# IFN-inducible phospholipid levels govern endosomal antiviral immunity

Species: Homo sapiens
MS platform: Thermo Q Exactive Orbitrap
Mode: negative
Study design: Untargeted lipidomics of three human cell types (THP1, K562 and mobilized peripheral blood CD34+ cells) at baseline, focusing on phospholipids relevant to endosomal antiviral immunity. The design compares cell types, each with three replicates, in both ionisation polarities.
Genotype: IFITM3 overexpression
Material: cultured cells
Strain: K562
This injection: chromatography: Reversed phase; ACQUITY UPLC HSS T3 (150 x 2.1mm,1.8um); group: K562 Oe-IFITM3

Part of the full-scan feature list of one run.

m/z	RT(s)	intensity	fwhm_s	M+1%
220.873	712	1.4e4	77	-
178.098	714	3.2e4	57	-
657.526	714	2.7e4	10	-
453.397	714	2.6e4	15	-
483.154	714	2.5e4	193	-
655.555	714	2.2e4	17	-
684.545	714	2.0e4	8	-
959.646	714	1.7e4	57	-
163.087	714	1.7e4	49	-
268.193	714	1.6e4	87	-
222.125	714	1.5e4	11	-
761.383	714	1.3e4	25	-
837.629	715	2.5e4	53	-
660.370	715	2.0e4	162	-
656.397	715	1.7e4	157	-
596.375	715	1.6e4	124	-
917.627	715	1.4e4	39	-
323.170	717	2.6e4	267	-
190.099	717	2.2e4	41	-
151.087	717	2.0e4	45	-
255.136	717	1.8e4	39	-
722.516	717	1.6e4	108	-
299.150	718	3.0e4	284	-
605.449	718	2.6e4	240	-
183.011	718	2.6e4	263	-
494.361	718	2.5e4	119	-
706.558	718	2.1e4	134	-
1182.814	718	2.0e4	13	72
411.167	718	1.9e4	253	-
189.861	718	1.9e4	115	-
176.083	718	1.9e4	43	-
483.329	718	1.8e4	150	-
888.718	718	1.5e4	7	-
631.350	718	1.5e4	115	-
913.670	719	2.3e4	62	-
1196.830	719	2.2e4	17	-
874.707	719	2.1e4	39	-
1365.981	719	1.5e4	211	-
283.212	719	1.4e4	87	-
167.082	719	1.3e4	35	-
810.605	721	2.8e4	59	-
166.087	721	1.8e4	11	-
154.087	721	1.7e4	45	-
151.051	721	1.6e4	50	-
892.687	721	1.5e4	15	-
895.661	722	2.1e4	245	-
697.387	722	1.4e4	159	-
1265.986	722	1.2e4	6	-
1473.987	724	2.8e4	38	94
825.622	724	1.6e4	173	-
903.609	724	1.6e4	56	-
411.096	724	1.5e4	46	-
819.553	724	1.4e4	53	-
191.108	724	1.3e4	13	-
912.675	724	1.3e4	49	-
160.973	724	1.1e4	13	-
555.223	725	3.5e4	238	-
519.392	725	1.8e4	162	-
899.654	725	1.6e4	36	-
207.012	726	3.4e4	267	-
743.394	726	1.8e4	185	-
561.397	726	1.7e4	6	-
159.102	726	1.1e4	35	-
299.160	728	1.3e4	15	-
762.512	728	1.2e4	7	-
751.550	728	1.1e4	25	-
409.246	728	1.1e4	17	-
655.395	729	3.3e4	162	-
643.379	729	1.3e4	98	-
701.598	729	1.2e4	10	-
1194.814	729	9.6e3	7	-
691.540	731	3.7e4	173	-
176.083	731	1.6e4	36	-
761.384	731	1.3e4	11	-
705.556	732	3.3e4	175	-
595.373	732	3.2e4	131	-
708.531	732	3.1e4	145	-
865.594	732	2.5e4	207	84
812.546	732	1.3e4	56	-
749.534	732	1.2e4	45	-
163.840	732	1.1e4	67	-
246.896	732	1.1e4	10	-
768.595	733	1.5e4	24	-
311.151	733	1.2e4	284	-
703.416	733	1.0e4	15	-
639.487	735	3.1e4	14	-
701.347	735	1.1e4	8	-
781.571	736	2.8e4	289	-
283.139	736	1.5e4	196	-
740.527	736	1.3e4	22	-
879.650	736	1.3e4	14	-
695.595	736	1.3e4	10	-
151.087	736	1.2e4	22	-
167.082	736	1.2e4	7	-
698.444	738	2.8e4	164	-
365.344	738	1.9e4	13	-
154.087	738	1.6e4	32	-
482.335	738	1.5e4	127	-
166.087	738	1.4e4	11	-
856.610	738	1.2e4	13	-
163.087	738	1.2e4	10	-
240.872	738	1.2e4	74	-
692.543	739	1.9e4	168	-
295.138	739	1.3e4	35	-
563.401	739	1.2e4	85	-
249.893	739	1.2e4	41	-
426.138	739	1.1e4	8	-
283.229	739	1.1e4	17	-
654.582	740	3.4e4	11	36
637.592	740	2.9e4	11	-
760.623	740	1.5e4	200	-
651.607	740	1.2e4	6	-
279.165	740	1.1e4	14	-
800.549	742	1.5e4	27	-
645.533	742	1.1e4	25	-
276.993	742	1.1e4	15	-
669.570	743	2.7e4	13	53
337.186	743	2.1e4	266	-
683.586	743	1.6e4	7	-
437.109	743	1.3e4	29	-
556.226	743	1.2e4	29	-
903.609	743	1.1e4	24	-
814.600	743	9.8e3	10	-
583.300	743	9.6e3	11	-
956.670	743	9.1e3	8	-
190.859	745	3.7e4	190	-
417.212	745	3.2e4	261	-
733.554	745	1.9e4	14	-
1409.955	745	1.4e4	10	-
807.632	746	3.7e4	229	-
695.586	746	2.3e4	11	-
209.949	746	1.3e4	54	-
183.103	746	1.3e4	25	-
339.234	746	1.2e4	66	-
200.940	746	1.2e4	11	-
316.891	746	1.2e4	35	-
522.325	746	1.1e4	25	-
882.584	747	2.3e4	246	-
192.856	747	2.3e4	193	-
412.122	747	1.3e4	177	-
211.171	747	8.9e3	10	-
162.034	747	8.4e3	31	-
1265.987	749	1.2e4	45	-
653.503	750	2.9e4	18	45
198.904	750	1.6e4	168	-
699.444	750	9.8e3	10	-
674.399	750	9.2e3	8	-
369.129	752	2.6e4	295	-
940.636	752	1.8e4	59	-
314.169	752	1.4e4	193	-
328.185	752	1.4e4	64	-
680.408	752	1.3e4	38	-
165.837	752	1.3e4	35	-
1379.995	752	1.2e4	36	-
858.634	752	1.1e4	14	-
489.192	752	9.6e3	13	-
217.879	753	3.7e4	201	-
606.451	753	1.5e4	140	-
151.051	753	1.3e4	13	-
249.154	753	1.2e4	34	-
1436.975	753	1.1e4	8	-
698.516	753	9.9e3	10	-
720.501	754	2.9e4	18	47
795.598	754	2.2e4	249	-
293.181	754	2.1e4	228	-
685.428	754	1.9e4	101	-
213.016	754	1.3e4	32	-
980.684	754	1.1e4	6	-
383.145	756	2.1e4	259	-
567.393	756	1.7e4	101	-
797.597	756	1.4e4	193	-
1105.971	756	1.0e4	11	-
453.306	756	9.4e3	7	-
199.850	759	3.0e4	142	-
638.422	759	2.1e4	201	-
826.565	759	1.9e4	64	-
241.120	759	1.5e4	15	-
266.152	759	1.1e4	34	-
1465.975	759	1.1e4	31	-
615.541	759	9.8e3	14	-
882.707	759	9.1e3	7	-
1020.762	760	1.9e4	8	-
190.099	760	1.7e4	116	-
1034.777	760	1.7e4	8	-
265.012	760	1.3e4	187	-
519.178	760	1.2e4	14	-
279.165	760	8.6e3	11	-
763.579	761	3.7e4	256	-
481.428	761	1.6e4	11	-
867.597	761	1.4e4	34	-
810.531	761	1.3e4	28	-
1435.971	761	1.2e4	18	-
191.108	761	1.1e4	21	-
176.826	763	1.2e4	64	-
201.848	764	1.4e4	99	-
761.385	764	1.2e4	74	-
211.134	764	1.2e4	24	-
879.652	764	1.0e4	7	-
209.005	764	7.9e3	13	-
939.634	766	2.6e4	42	-
852.578	766	1.5e4	29	-
225.927	766	1.2e4	85	-
495.141	767	1.1e4	35	-
200.940	767	1.1e4	14	-
699.443	768	1.2e4	17	-
397.161	770	1.0e4	15	-
559.310	770	8.3e3	8	-
979.682	771	1.5e4	205	-
508.378	771	9.4e3	20	-
489.192	771	9.3e3	13	-
437.109	773	1.0e4	21	-
646.616	774	3.7e4	11	-
806.600	774	3.2e4	8	-
787.535	774	1.2e4	41	-
681.535	774	1.2e4	14	-
455.252	774	1.1e4	17	-
764.555	775	2.1e4	13	-
705.600	775	2.0e4	11	-
255.136	775	1.9e4	24	-
685.595	775	1.8e4	8	-
269.152	775	1.8e4	53	-
176.083	775	1.4e4	17	-
166.087	775	1.4e4	24	-
241.120	775	1.4e4	7	-
154.087	775	1.2e4	10	-
151.051	775	1.1e4	11	-
162.939	775	1.1e4	39	-
764.526	777	3.0e4	25	67
937.635	777	1.2e4	35	-
980.684	777	1.1e4	10	-
561.225	778	1.4e4	176	-
1136.880	780	1.1e4	8	-
952.711	781	3.1e4	13	66
894.720	781	3.0e4	13	69
928.625	781	1.7e4	14	-
819.553	781	1.3e4	24	-
1371.939	781	1.3e4	20	-
193.840	781	1.2e4	20	-
932.725	781	1.1e4	7	-
411.096	781	9.6e3	17	-
762.478	781	9.1e3	35	-
777.551	782	2.1e4	35	-
970.670	782	2.0e4	8	75
1006.682	782	1.4e4	6	-
714.512	782	1.3e4	14	-
941.669	782	1.2e4	7	-
423.163	782	1.1e4	8	-
843.598	782	1.0e4	20	-
849.665	784	3.3e4	13	-
359.085	784	2.6e4	313	-
933.730	784	2.5e4	204	-
722.456	784	2.0e4	187	-
955.684	784	1.6e4	8	-
242.967	784	9.1e3	11	-
740.527	785	2.6e4	22	54
282.245	785	1.2e4	112	-
1265.987	785	1.1e4	15	-
724.531	785	9.1e3	11	-
803.567	787	3.2e4	42	-
451.311	787	9.0e3	17	-
842.595	788	1.8e4	183	-
205.962	788	1.4e4	175	-
718.336	788	1.3e4	22	-
765.584	788	1.1e4	135	-
789.588	788	1.0e4	8	-
197.118	788	1.0e4	95	-
746.491	788	9.5e3	11	-
448.139	789	1.0e4	13	-
797.513	789	8.0e3	7	-
828.580	791	3.7e4	175	62
816.579	791	3.2e4	194	46
1398.960	791	2.9e4	31	55
567.393	791	1.1e4	21	-
771.649	792	1.1e4	7	-
645.534	792	1.1e4	11	-
1205.965	792	1.1e4	10	-
1465.974	792	1.0e4	11	-
397.161	792	9.6e3	22	-
704.634	794	2.9e4	11	51
620.600	794	2.3e4	10	-
519.178	794	1.1e4	49	-
837.556	794	1.1e4	32	-
469.268	794	8.5e3	13	-
1397.956	795	3.6e4	29	-
1001.810	795	1.1e4	10	-
615.541	795	1.0e4	7	-
925.668	795	9.4e3	14	-
722.516	796	3.1e4	21	53
1445.953	796	1.3e4	28	106
224.933	798	1.0e4	130	-
283.229	798	8.9e3	31	-
874.666	799	2.8e4	38	56
774.546	799	1.1e4	14	-
849.600	799	1.0e4	33	-
699.443	799	9.3e3	14	-
249.154	799	9.2e3	10	-
759.503	800	1.2e4	18	-
371.157	800	1.1e4	31	-
295.229	800	9.7e3	15	-
744.396	800	9.1e3	7	-
212.939	800	8.6e3	15	-
174.829	802	3.0e4	144	-
223.935	802	1.2e4	136	-
355.113	802	9.7e3	34	-
537.324	802	8.8e3	10	-
217.040	802	8.5e3	20	-
370.162	803	2.0e4	314	-
214.190	803	1.1e4	54	-
402.133	805	1.4e4	187	-
211.171	806	1.1e4	13	-
437.110	806	1.1e4	13	-
730.651	807	1.6e4	18	-
266.152	807	1.2e4	122	-
268.193	807	1.2e4	126	-
847.688	807	1.2e4	50	-
255.136	807	1.1e4	17	-
587.510	807	1.0e4	49	-
240.871	807	1.0e4	24	-
940.637	807	9.4e3	10	-
599.503	809	3.1e4	6	-
582.513	809	2.9e4	7	-
1472.972	809	1.6e4	25	-
1265.987	809	1.3e4	56	-
403.308	809	1.1e4	121	-
807.593	809	1.1e4	11	-
295.139	809	9.1e3	17	-
680.409	809	8.9e3	17	-
225.927	809	7.3e3	10	-
682.595	810	2.2e4	22	-
682.538	810	1.7e4	8	-
234.930	810	1.0e4	28	-
556.226	810	9.2e3	11	-
797.405	810	9.1e3	11	-
972.635	810	8.1e3	18	-
1452.997	812	2.1e4	31	-
631.350	812	1.1e4	31	-
1280.002	812	1.1e4	50	-
154.087	812	1.0e4	11	-
1471.969	813	2.0e4	35	-
874.712	813	1.1e4	20	-
522.325	813	1.1e4	119	-
824.583	813	1.0e4	18	-
225.150	813	8.4e3	6	-
212.979	814	2.1e4	122	-
283.212	814	1.3e4	131	-
867.595	814	1.1e4	46	-
797.514	814	1.0e4	8	-
811.533	814	9.2e3	7	-
162.019	814	9.2e3	31	-
465.130	814	7.9e3	7	-
279.165	816	1.1e4	20	-
332.272	816	9.3e3	20	-
302.965	816	8.9e3	13	-
371.126	817	1.1e4	103	-
248.961	817	1.1e4	11	-
233.931	817	8.3e3	13	-
193.927	817	7.6e3	14	-
299.161	819	1.2e4	46	-
249.154	819	8.9e3	20	-
328.185	820	1.3e4	117	-
808.631	821	2.6e4	87	-
698.516	821	1.3e4	24	-
472.242	821	7.8e3	8	-
792.557	823	3.4e4	18	47
507.382	823	1.5e4	7	-
395.132	823	1.4e4	112	-
1476.003	824	2.0e4	38	-
854.596	824	1.2e4	36	-
841.573	824	1.1e4	28	-
834.532	824	9.7e3	10	-
298.248	824	9.6e3	22	-
519.151	826	2.4e4	256	-
838.599	826	1.4e4	50	-
339.234	827	1.3e4	109	-
211.171	827	1.1e4	20	-
151.087	827	1.0e4	15	-
881.613	827	1.0e4	25	-
798.601	827	9.4e3	11	-
151.051	827	9.3e3	29	-
563.401	827	9.2e3	20	-
225.150	827	8.6e3	21	-
797.513	827	7.8e3	7	-
1477.007	828	2.0e4	32	45
397.161	828	1.2e4	99	-
448.140	828	8.5e3	22	-
287.046	830	3.2e4	321	-
744.395	830	1.0e4	18	-
291.009	830	1.0e4	18	-
935.730	830	9.0e3	13	-
311.189	830	7.9e3	29	-
850.641	831	1.1e4	42	-
1465.973	831	1.0e4	38	-
709.566	833	1.5e4	47	-
279.165	833	9.4e3	51	-
332.272	833	8.1e3	7	-
162.034	833	7.5e3	96	-
784.617	833	7.5e3	6	-
724.532	834	1.5e4	36	-
774.545	834	1.3e4	8	-
980.684	834	1.2e4	69	-
